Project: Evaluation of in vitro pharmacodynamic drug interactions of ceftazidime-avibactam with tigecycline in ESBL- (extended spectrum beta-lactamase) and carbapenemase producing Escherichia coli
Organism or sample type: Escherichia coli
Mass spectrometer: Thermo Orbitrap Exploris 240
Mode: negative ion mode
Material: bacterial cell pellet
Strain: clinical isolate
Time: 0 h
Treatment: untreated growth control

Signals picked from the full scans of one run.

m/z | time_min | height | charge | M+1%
106.070 | 11.50 | 4.7e5 | - | -
331.055 | 11.50 | 3.7e5 | 1 | 11
173.045 | 11.50 | 2.1e5 | - | -
165.960 | 11.50 | 2.0e5 | - | -
163.040 | 11.50 | 1.9e5 | - | -
184.971 | 11.50 | 1.9e5 | - | -
152.060 | 11.50 | 1.6e5 | - | -
100.934 | 11.50 | 1.6e5 | - | -
746.101 | 11.50 | 1.3e5 | 2 | 69
232.977 | 11.50 | 8.4e4 | - | -
133.992 | 11.50 | 8.3e4 | - | -
128.036 | 11.51 | 1.7e6 | 1 | 6
315.081 | 11.51 | 1.3e6 | 1 | 12
102.056 | 11.51 | 1.1e6 | 1 | 4
320.098 | 11.51 | 8.0e5 | 1 | 6
168.028 | 11.51 | 5.1e5 | 1 | 6
191.020 | 11.51 | 3.9e5 | 1 | 11
201.982 | 11.51 | 2.7e5 | - | -
353.037 | 11.51 | 1.8e5 | - | -
228.049 | 11.51 | 1.8e5 | - | -
325.115 | 11.51 | 1.2e5 | - | -
358.054 | 11.51 | 1.2e5 | - | -
414.548 | 11.51 | 8.5e4 | - | -
337.063 | 11.52 | 3.8e5 | 1 | 10
133.014 | 11.52 | 2.9e5 | - | -
342.080 | 11.52 | 2.6e5 | - | -
336.072 | 11.52 | 2.4e5 | - | -
227.961 | 11.52 | 1.7e5 | - | -
375.020 | 11.52 | 1.1e5 | - | -
243.977 | 11.52 | 8.7e4 | - | -
133.052 | 11.54 | 7.2e5 | - | -
98.025 | 11.54 | 3.3e5 | - | -
245.114 | 11.54 | 1.6e5 | - | -
359.045 | 11.54 | 1.0e5 | - | -
218.067 | 11.54 | 1.0e5 | - | -
61.018 | 11.56 | 2.0e6 | - | -
133.052 | 11.56 | 2.7e5 | - | -
101.025 | 11.56 | 9.3e4 | - | -
163.040 | 11.57 | 6.0e5 | 1 | 10
305.079 | 11.57 | 3.8e5 | - | -
91.051 | 11.57 | 2.8e5 | - | -
91.055 | 11.57 | 1.9e5 | - | -
181.051 | 11.57 | 1.8e5 | 1 | 10
180.991 | 11.57 | 1.6e5 | - | -
310.096 | 11.57 | 1.3e5 | - | -
121.030 | 11.57 | 1.3e5 | - | -
218.942 | 11.57 | 1.2e5 | - | -
321.053 | 11.57 | 1.0e5 | - | -
165.020 | 11.58 | 3.8e5 | - | -
311.002 | 11.58 | 1.3e5 | - | -
304.979 | 11.58 | 1.0e5 | - | -
132.030 | 11.59 | 9.2e5 | 1 | 6
136.892 | 11.59 | 5.7e5 | - | -
135.040 | 11.59 | 3.4e5 | - | -
132.900 | 11.59 | 1.0e5 | - | -
127.972 | 11.59 | 8.0e4 | - | -
61.018 | 11.60 | 2.1e6 | - | -
235.969 | 11.60 | 2.4e5 | 1 | 11
311.051 | 11.60 | 1.2e5 | - | -
138.048 | 11.60 | 9.4e4 | - | -
218.047 | 11.60 | 9.1e4 | - | -
145.983 | 11.61 | 1.2e5 | - | -
295.077 | 11.62 | 5.7e5 | - | -
195.906 | 11.62 | 2.8e5 | 1 | 12
194.906 | 11.63 | 2.1e6 | - | -
134.895 | 11.63 | 1.8e6 | - | -
291.063 | 11.63 | 1.1e5 | - | -
103.004 | 11.63 | 8.7e4 | - | -
237.953 | 11.63 | 7.9e4 | 1 | 14
136.892 | 11.64 | 5.5e5 | - | -
146.966 | 11.64 | 2.5e5 | - | -
192.912 | 11.64 | 1.0e5 | - | -
240.029 | 11.64 | 8.2e4 | - | -
221.021 | 11.66 | 4.8e5 | - | -
61.018 | 11.67 | 2.1e6 | - | -
251.985 | 11.67 | 1.4e5 | - | -
91.030 | 11.68 | 8.2e4 | - | -
83.025 | 11.70 | 3.5e5 | - | -
155.002 | 11.71 | 5.0e5 | - | -
156.991 | 11.71 | 4.8e5 | - | -
323.029 | 11.74 | 2.1e6 | 1 | 10
231.099 | 11.74 | 8.6e5 | 1 | 10
243.062 | 11.74 | 7.9e4 | - | -
61.018 | 11.75 | 2.0e6 | - | -
235.954 | 11.76 | 1.1e5 | - | -
188.057 | 11.81 | 1.6e5 | - | -
117.019 | 11.82 | 1.0e6 | - | -
73.030 | 11.84 | 7.0e5 | - | -
172.958 | 11.85 | 2.0e5 | - | -
73.030 | 11.87 | 1.2e6 | - | -
160.062 | 11.87 | 2.7e5 | 1 | 8
174.041 | 11.87 | 1.0e5 | - | -
119.947 | 11.87 | 9.1e4 | - | -
146.966 | 11.88 | 1.8e6 | - | -
145.051 | 11.88 | 9.1e4 | - | -
61.018 | 11.91 | 2.1e6 | - | -
221.004 | 11.91 | 1.0e5 | - | -
60.017 | 11.93 | 9.0e4 | - | -
61.018 | 11.97 | 2.1e6 | - | -
279.010 | 11.97 | 2.2e5 | - | -
413.011 | 11.97 | 1.0e5 | - | -
316.966 | 11.98 | 1.5e5 | - | -
441.001 | 11.98 | 8.2e4 | - | -
199.010 | 11.98 | 7.9e4 | - | -
257.028 | 11.99 | 1.5e6 | 1 | 9
201.997 | 11.99 | 1.4e6 | 1 | 5
397.037 | 11.99 | 1.4e5 | - | -
217.945 | 11.99 | 1.4e5 | 1 | 17
99.009 | 12.00 | 2.1e6 | 1 | 3
216.945 | 12.00 | 1.1e6 | 1 | 5
273.002 | 12.00 | 3.7e5 | 1 | 12
106.041 | 12.00 | 2.0e5 | - | -
300.992 | 12.00 | 1.9e5 | 1 | 12
171.007 | 12.01 | 2.8e5 | - | -
199.023 | 12.01 | 2.1e5 | - | -
294.984 | 12.01 | 1.3e5 | - | -
214.988 | 12.01 | 1.0e5 | - | -
65.015 | 12.02 | 1.9e5 | - | -
117.024 | 12.03 | 2.1e5 | - | -
146.966 | 12.04 | 1.4e6 | - | -
101.025 | 12.05 | 2.7e5 | - | -
401.016 | 12.05 | 1.6e5 | 1 | 16
117.003 | 12.05 | 1.5e5 | - | -
229.012 | 12.06 | 2.1e5 | 1 | 6
61.018 | 12.09 | 1.9e6 | - | -
145.014 | 12.09 | 1.4e6 | 1 | 6
101.025 | 12.09 | 6.0e5 | 1 | 4
347.040 | 12.09 | 1.2e5 | - | -
168.991 | 12.10 | 1.0e5 | - | -
606.074 | 12.11 | 1.7e6 | 1 | 19
194.906 | 12.11 | 1.6e6 | - | -
628.056 | 12.11 | 2.8e5 | 1 | 20
302.534 | 12.11 | 2.6e5 | 2 | 20
235.954 | 12.11 | 1.2e5 | - | -
644.030 | 12.11 | 9.3e4 | 1 | 27
61.018 | 12.12 | 1.9e6 | - | -
313.931 | 12.14 | 9.7e4 | - | -
131.035 | 12.18 | 1.6e5 | - | -
306.050 | 12.19 | 6.1e5 | 1 | 10
243.099 | 12.19 | 5.5e5 | 1 | 11
245.078 | 12.19 | 9.5e4 | - | -
146.966 | 12.20 | 1.6e6 | - | -
155.002 | 12.20 | 5.4e5 | - | -
117.929 | 12.20 | 7.9e4 | - | -
116.929 | 12.21 | 6.9e5 | - | -
196.995 | 12.22 | 9.3e4 | - | -
158.939 | 12.23 | 2.8e5 | - | -
156.991 | 12.25 | 4.8e5 | - | -
247.094 | 12.28 | 3.0e5 | 1 | 9
233.078 | 12.28 | 1.8e5 | - | -
410.028 | 12.29 | 8.9e4 | - | -
83.025 | 12.30 | 4.1e5 | - | -
172.958 | 12.30 | 2.2e5 | - | -
61.018 | 12.31 | 1.9e6 | - | -
89.024 | 12.32 | 3.0e5 | - | -
250.982 | 12.33 | 1.2e5 | - | -
232.008 | 12.34 | 1.2e5 | - | -
156.991 | 12.35 | 4.8e5 | - | -
393.542 | 12.35 | 2.9e5 | 2 | 29
383.549 | 12.35 | 1.2e5 | 1 | 14
237.953 | 12.35 | 8.1e4 | 1 | 19
129.020 | 12.36 | 3.8e5 | - | -
766.108 | 12.36 | 2.1e5 | 1 | 29
562.048 | 12.36 | 1.7e5 | 1 | 22
134.865 | 12.36 | 1.3e5 | - | -
73.030 | 12.37 | 4.7e5 | - | -
208.935 | 12.37 | 2.2e5 | - | -
606.074 | 12.37 | 1.7e5 | 1 | 20
401.529 | 12.37 | 1.2e5 | 1 | 12
210.932 | 12.37 | 9.7e4 | - | -
295.103 | 12.38 | 1.7e5 | 1 | 10
278.001 | 12.38 | 1.2e5 | - | -
255.110 | 12.39 | 5.2e5 | 1 | 11
132.868 | 12.39 | 2.2e5 | - | -
233.078 | 12.41 | 1.4e6 | 1 | 10
96.970 | 12.41 | 1.0e6 | - | -
78.959 | 12.41 | 1.6e5 | - | -
236.953 | 12.42 | 6.0e5 | - | -
165.020 | 12.42 | 2.8e5 | 1 | 10
246.955 | 12.42 | 1.6e5 | - | -
371.098 | 12.42 | 8.8e4 | - | -
251.004 | 12.42 | 8.6e4 | - | -
61.018 | 12.43 | 2.0e6 | - | -
272.883 | 12.43 | 8.4e5 | - | -
195.906 | 12.43 | 7.2e5 | 1 | 7
192.912 | 12.43 | 2.2e5 | - | -
273.883 | 12.43 | 1.6e5 | 1 | 19
160.025 | 12.43 | 8.9e4 | - | -
350.861 | 12.43 | 8.0e4 | - | -
184.955 | 12.43 | 8.0e4 | - | -
290.100 | 12.44 | 1.0e5 | - | -
343.092 | 12.45 | 1.0e5 | - | -
245.114 | 12.46 | 5.5e5 | 1 | 10
227.104 | 12.46 | 1.6e5 | - | -
61.018 | 12.47 | 2.2e6 | - | -
174.947 | 12.47 | 7.0e5 | - | -
254.914 | 12.47 | 3.2e5 | - | -
296.820 | 12.47 | 2.4e5 | 1 | 24
182.997 | 12.47 | 2.2e5 | - | -
133.992 | 12.47 | 1.4e5 | - | -
178.885 | 12.48 | 1.6e6 | - | -
197.895 | 12.48 | 1.5e6 | 1 | 11
292.924 | 12.48 | 7.8e5 | - | -
194.901 | 12.48 | 6.3e5 | - | -
179.885 | 12.48 | 1.7e5 | - | -
158.926 | 12.48 | 1.6e5 | - | -
229.012 | 12.48 | 1.5e5 | - | -
236.903 | 12.48 | 1.2e5 | - | -
414.847 | 12.48 | 8.3e4 | - | -
412.883 | 12.49 | 3.3e5 | - | -
278.950 | 12.49 | 1.8e5 | - | -
334.880 | 12.49 | 1.7e5 | - | -
428.857 | 12.49 | 1.5e5 | - | -
207.992 | 12.49 | 1.2e5 | - | -
390.901 | 12.49 | 1.1e5 | - | -
198.984 | 12.49 | 9.9e4 | - | -
231.099 | 12.51 | 1.3e6 | 1 | 10
213.088 | 12.51 | 6.4e5 | 1 | 9
314.906 | 12.51 | 4.8e5 | - | -
216.929 | 12.51 | 3.7e5 | - | -
329.076 | 12.51 | 3.1e5 | 1 | 9
198.918 | 12.51 | 1.5e5 | - | -
232.903 | 12.51 | 1.3e5 | - | -
512.823 | 12.51 | 1.1e5 | - | -
548.816 | 12.51 | 8.2e4 | - | -
326.989 | 12.51 | 8.1e4 | - | -
78.959 | 12.52 | 2.2e6 | - | -
178.973 | 12.52 | 2.2e5 | - | -
184.986 | 12.53 | 1.3e5 | - | -
330.880 | 12.54 | 1.8e5 | - | -
184.959 | 12.54 | 1.1e5 | - | -
196.901 | 12.54 | 1.0e5 | - | -
98.974 | 12.54 | 7.9e4 | - | -
450.839 | 12.55 | 9.0e4 | - | -
434.865 | 12.56 | 1.2e5 | - | -
73.030 | 12.57 | 4.8e5 | - | -
152.987 | 12.57 | 4.0e5 | - | -
257.975 | 12.57 | 1.5e5 | - | -
314.880 | 12.57 | 9.2e4 | - | -
166.975 | 12.57 | 9.2e4 | - | -
155.002 | 12.60 | 4.2e5 | - | -
61.018 | 12.61 | 2.0e6 | - | -
352.850 | 12.63 | 1.2e5 | 1 | 24
336.888 | 12.63 | 9.8e4 | - | -
217.083 | 12.64 | 1.9e5 | 1 | 9
61.018 | 12.65 | 2.0e6 | - | -
272.883 | 12.65 | 6.4e5 | - | -
192.912 | 12.65 | 1.6e5 | - | -
273.883 | 12.65 | 1.1e5 | 1 | 16
234.914 | 12.65 | 8.9e4 | - | -
62.784 | 12.65 | 8.2e4 | - | -
252.924 | 12.65 | 7.9e4 | - | -
195.906 | 12.66 | 4.3e5 | 1 | 10
268.916 | 12.66 | 1.6e5 | 1 | 16
61.018 | 12.68 | 2.2e6 | - | -
274.872 | 12.69 | 6.8e5 | - | -
73.030 | 12.69 | 5.5e5 | - | -
275.872 | 12.69 | 1.1e5 | - | -
463.979 | 12.69 | 8.3e4 | - | -
62.895 | 12.70 | 1.4e5 | - | -
524.000 | 12.70 | 1.4e5 | 1 | 14
643.025 | 12.70 | 8.0e4 | - | -
62.784 | 12.71 | 1.1e6 | - | -
587.030 | 12.71 | 4.6e5 | 1 | 21
603.004 | 12.71 | 2.0e5 | 1 | 15
685.006 | 12.71 | 2.0e5 | 1 | 18
448.005 | 12.71 | 2.0e5 | 1 | 14
545.981 | 12.71 | 1.1e5 | 1 | 19
700.980 | 12.71 | 8.3e4 | - | -
191.020 | 12.74 | 1.3e6 | 1 | 7
168.981 | 12.74 | 1.6e5 | - | -
356.104 | 12.74 | 1.2e5 | 1 | 18
358.948 | 12.74 | 8.4e4 | - | -
61.018 | 12.75 | 2.2e6 | - | -
73.030 | 12.75 | 4.9e5 | - | -
205.036 | 12.75 | 2.3e5 | - | -
618.086 | 12.76 | 7.4e5 | 1 | 23
259.023 | 12.76 | 3.9e5 | 1 | 7
217.083 | 12.76 | 1.8e5 | 1 | 9
133.014 | 12.77 | 4.6e5 | - | -
106.041 | 12.77 | 1.5e5 | - | -
377.035 | 12.77 | 1.1e5 | 2 | 23
61.018 | 12.79 | 2.0e6 | - | -
322.045 | 12.79 | 8.5e5 | 1 | 10
233.078 | 12.79 | 5.1e5 | 1 | 9
420.022 | 12.79 | 9.0e4 | - | -
96.970 | 12.81 | 2.3e6 | - | -
134.047 | 12.81 | 1.3e5 | - | -
345.008 | 12.81 | 9.8e4 | - | -
284.987 | 12.81 | 8.3e4 | - | -
246.028 | 12.83 | 2.1e5 | - | -
124.020 | 12.83 | 1.8e5 | - | -
246.034 | 12.83 | 8.0e4 | - | -
269.013 | 12.84 | 1.7e5 | - | -
366.990 | 12.84 | 9.3e4 | - | -
61.018 | 12.85 | 2.0e6 | - | -
359.016 | 12.85 | 8.1e4 | - | -
261.038 | 12.86 | 1.7e6 | 1 | 6
219.062 | 12.86 | 1.0e5 | - | -
61.018 | 12.89 | 2.0e6 | - | -
156.991 | 12.90 | 3.8e5 | - | -
338.545 | 12.92 | 2.1e6 | 2 | 22
678.095 | 12.92 | 6.2e5 | 1 | 23
700.077 | 12.92 | 8.3e4 | 1 | 24
71.014 | 12.93 | 3.4e5 | - | -
349.536 | 12.93 | 1.1e5 | 2 | 26
259.023 | 12.96 | 4.2e5 | 1 | 6
119.017 | 12.97 | 2.4e5 | - | -
115.004 | 12.98 | 1.3e6 | 1 | 4
289.033 | 13.01 | 3.2e5 | 1 | 8
141.017 | 13.02 | 2.3e6 | - | -
61.018 | 13.05 | 2.0e6 | - | -
156.991 | 13.05 | 4.0e5 | - | -
313.931 | 13.08 | 2.5e5 | - | -
173.009 | 13.09 | 1.1e6 | 1 | 8
374.063 | 13.09 | 2.5e5 | 2 | 26
235.954 | 13.09 | 1.8e5 | - | -
278.001 | 13.09 | 1.7e5 | - | -
85.030 | 13.09 | 1.7e5 | - | -
111.009 | 13.09 | 1.1e5 | - | -
129.019 | 13.10 | 5.1e5 | 1 | 5
601.162 | 13.10 | 2.6e5 | 1 | 32
286.912 | 13.10 | 1.4e5 | - | -
189.052 | 13.10 | 1.1e5 | - | -
639.109 | 13.11 | 2.0e6 | 1 | 24
362.051 | 13.11 | 3.0e5 | 1 | 12
61.018 | 13.12 | 2.0e6 | - | -
89.025 | 13.12 | 3.4e5 | - | -
203.068 | 13.12 | 1.4e5 | 1 | 10
179.038 | 13.13 | 1.6e5 | - | -
242.151 | 13.13 | 1.1e5 | 1 | 15
65.015 | 13.14 | 1.8e5 | - | -
156.991 | 13.16 | 4.3e5 | - | -
232.925 | 13.16 | 1.1e5 | - | -
60.020 | 13.16 | 8.3e4 | - | -
78.959 | 13.18 | 1.2e5 | - | -
96.970 | 13.19 | 7.0e5 | - | -
83.025 | 13.19 | 3.5e5 | - | -
423.031 | 13.21 | 1.3e5 | 1 | 16
402.996 | 13.23 | 7.1e5 | 1 | 12
83.025 | 13.24 | 3.8e5 | - | -
65.015 | 13.24 | 1.6e5 | - | -
60.017 | 13.25 | 2.3e6 | - | -
175.036 | 13.25 | 1.2e5 | - | -
89.025 | 13.26 | 3.3e5 | - | -
60.017 | 13.28 | 2.3e6 | - | -
61.018 | 13.29 | 1.9e6 | - | -
61.018 | 13.31 | 1.8e6 | - | -
61.018 | 13.32 | 1.8e6 | - | -
141.017 | 13.33 | 2.1e6 | - | -
146.966 | 13.33 | 5.4e5 | - | -
172.958 | 13.34 | 2.7e5 | - | -
61.018 | 13.35 | 1.9e6 | - | -
252.979 | 13.35 | 7.9e4 | - | -
116.929 | 13.36 | 2.9e5 | - | -
65.015 | 13.36 | 1.7e5 | - | -
480.982 | 13.36 | 1.0e5 | 1 | 14
61.018 | 13.37 | 1.8e6 | - | -
61.018 | 13.39 | 1.9e6 | - | -
179.038 | 13.39 | 1.6e5 | - | -
96.970 | 13.40 | 5.2e5 | - | -
83.025 | 13.40 | 3.8e5 | - | -
531.242 | 13.41 | 8.5e4 | 1 | 30
194.906 | 13.42 | 1.9e6 | - | -
96.960 | 13.43 | 1.1e6 | - | -
141.017 | 13.46 | 2.0e6 | - | -
259.023 | 13.47 | 1.1e6 | 1 | 6
241.058 | 13.47 | 4.0e5 | 1 | 8
149.009 | 13.48 | 4.2e5 | 1 | 6
192.912 | 13.48 | 2.6e5 | - | -
138.971 | 13.48 | 1.2e5 | - | -
98.956 | 13.48 | 1.2e5 | - | -
356.991 | 13.48 | 1.2e5 | - | -
61.018 | 13.49 | 2.0e6 | - | -
191.020 | 13.49 | 9.1e5 | 1 | 6
195.906 | 13.49 | 7.9e5 | 1 | 8
236.953 | 13.49 | 7.2e5 | 1 | 2
116.929 | 13.49 | 5.4e5 | - | -
174.938 | 13.49 | 3.1e5 | - | -
236.988 | 13.49 | 2.6e5 | - | -
205.036 | 13.49 | 2.4e5 | 1 | 7
196.895 | 13.49 | 1.8e5 | - | -
216.910 | 13.49 | 1.6e5 | - | -
135.895 | 13.49 | 1.4e5 | - | -
252.915 | 13.49 | 1.3e5 | - | -
133.992 | 13.49 | 1.3e5 | - | -
196.903 | 13.49 | 1.2e5 | 1 | 11
361.126 | 13.49 | 1.2e5 | 1 | 14
252.983 | 13.49 | 9.2e4 | - | -
237.953 | 13.49 | 8.9e4 | - | -
358.948 | 13.49 | 8.3e4 | - | -
345.095 | 13.49 | 8.1e4 | - | -
133.014 | 13.50 | 1.3e6 | - | -
134.895 | 13.50 | 1.3e6 | - | -
136.892 | 13.50 | 3.9e5 | - | -
165.020 | 13.50 | 3.4e5 | - | -
823.295 | 13.51 | 8.2e4 | - | -
356.172 | 13.52 | 9.6e4 | - | -
822.627 | 13.53 | 1.2e5 | 3 | 106
61.018 | 13.56 | 2.0e6 | - | -
